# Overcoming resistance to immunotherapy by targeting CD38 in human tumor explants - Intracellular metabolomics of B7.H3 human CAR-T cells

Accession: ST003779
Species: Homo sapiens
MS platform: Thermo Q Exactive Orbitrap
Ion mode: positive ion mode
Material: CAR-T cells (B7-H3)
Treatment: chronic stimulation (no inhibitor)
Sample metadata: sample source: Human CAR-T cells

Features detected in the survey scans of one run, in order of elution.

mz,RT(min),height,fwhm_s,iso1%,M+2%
79.673,8.99,4.5e5,30,-,-
78.785,8.99,4.0e5,31,-,-
78.067,8.99,4.0e5,10,-,-
79.672,8.99,3.2e5,29,-,-
449.049,8.99,3.2e5,24,-,-
392.051,8.99,3.2e5,20,-,-
78.784,8.99,3.0e5,29,-,-
871.078,8.99,2.9e5,27,-,-
472.556,8.99,2.8e5,22,-,-
365.551,8.99,2.7e5,18,-,-
366.549,8.99,2.4e5,21,-,-
234.041,8.99,2.3e5,32,-,-
417.555,8.99,2.3e5,20,-,-
364.552,8.99,2.3e5,15,-,-
870.079,8.99,2.2e5,13,-,-
129.066,9.01,1.8e6,12,6,-
244.093,9.01,4.9e5,13,-,-
875.073,9.01,4.6e5,20,74,48
197.056,9.01,4.1e5,12,-,-
181.097,9.01,3.7e5,9,-,-
502.052,9.01,2.7e5,25,-,-
215.067,9.03,1.5e6,10,8,-
242.285,9.03,9.3e5,16,17,-
289.041,9.03,8.3e5,29,-,-
819.073,9.03,2.2e5,21,-,-
168.113,9.05,3.1e5,8,-,-
551.063,9.07,7.7e5,25,-,-
190.098,9.07,6.2e5,6,-,-
86.097,9.07,6.2e5,6,-,-
250.119,9.07,3.5e5,12,-,-
164.129,9.07,3.1e5,5,-,-
134.118,9.07,2.2e5,5,-,-
79.007,9.09,7.5e5,9,-,-
604.065,9.09,3.2e5,24,-,-
199.108,9.09,3.1e5,14,-,-
123.079,9.11,9.9e5,6,-,-
153.090,9.11,3.8e5,6,-,-
345.057,9.18,1.3e6,7,11,-
296.098,9.18,6.4e5,15,14,-
149.045,9.18,5.5e5,7,-,-
303.083,9.18,4.0e5,10,-,-
210.078,9.18,3.5e5,5,-,-
358.115,9.18,3.5e5,5,-,-
198.011,9.18,2.8e5,15,-,-
207.014,9.18,2.7e5,13,-,-
312.093,9.18,2.6e5,5,-,-
173.056,9.20,2.3e6,7,-,-
189.037,9.20,1.7e6,5,-,-
287.059,9.20,1.6e6,6,-,-
372.131,9.20,1.3e6,6,-,-
198.098,9.20,1.3e6,6,-,-
180.087,9.20,1.3e6,8,-,-
301.075,9.20,1.3e6,5,-,-
166.071,9.20,9.3e5,6,-,-
366.033,9.20,7.9e5,6,38,-
144.066,9.20,6.4e5,16,-,-
289.055,9.20,5.3e5,5,-,-
362.084,9.20,4.5e5,10,-,-
386.147,9.20,4.2e5,5,-,-
307.066,9.20,4.2e5,6,-,-
293.098,9.20,4.0e5,7,-,-
430.110,9.20,4.0e5,8,-,-
85.029,9.20,3.9e5,8,-,-
278.087,9.20,3.6e5,7,-,-
156.984,9.20,3.4e5,10,-,-
380.049,9.20,3.1e5,5,-,-
231.061,9.20,2.9e5,6,-,-
238.092,9.20,2.9e5,5,-,-
371.135,9.20,2.8e5,6,-,-
218.066,9.20,2.6e5,9,-,-
253.018,9.20,2.5e5,5,-,-
301.067,9.20,2.4e5,6,-,-
145.050,9.20,2.3e5,6,-,-
342.103,9.20,2.3e5,5,-,-
277.103,9.22,1.7e6,6,9,-
176.092,9.22,1.4e6,8,-,-
307.027,9.22,1.3e6,5,-,-
194.103,9.22,1.3e6,8,-,-
94.062,9.22,1.1e6,17,-,-
174.040,9.22,9.7e5,7,-,-
187.069,9.22,8.2e5,5,-,-
309.130,9.22,7.5e5,10,-,-
293.011,9.22,7.2e5,6,-,-
258.061,9.22,7.1e5,7,-,-
247.093,9.22,6.1e5,9,-,-
119.045,9.22,5.2e5,7,-,-
297.058,9.22,4.4e5,12,-,-
126.055,9.22,4.0e5,25,-,-
306.030,9.22,3.5e5,5,-,-
263.076,9.22,3.2e5,7,-,-
338.342,9.22,3.2e5,6,-,-
323.000,9.22,3.1e5,5,-,-
404.130,9.22,2.9e5,7,-,-
273.072,9.22,2.3e5,7,-,-
110.071,9.24,2.0e6,9,-,-
164.085,9.24,1.6e6,8,-,-
353.082,9.24,9.3e5,12,-,-
164.091,9.24,7.6e5,8,-,-
130.098,9.24,5.1e5,14,-,-
80.948,9.24,3.9e5,9,-,-
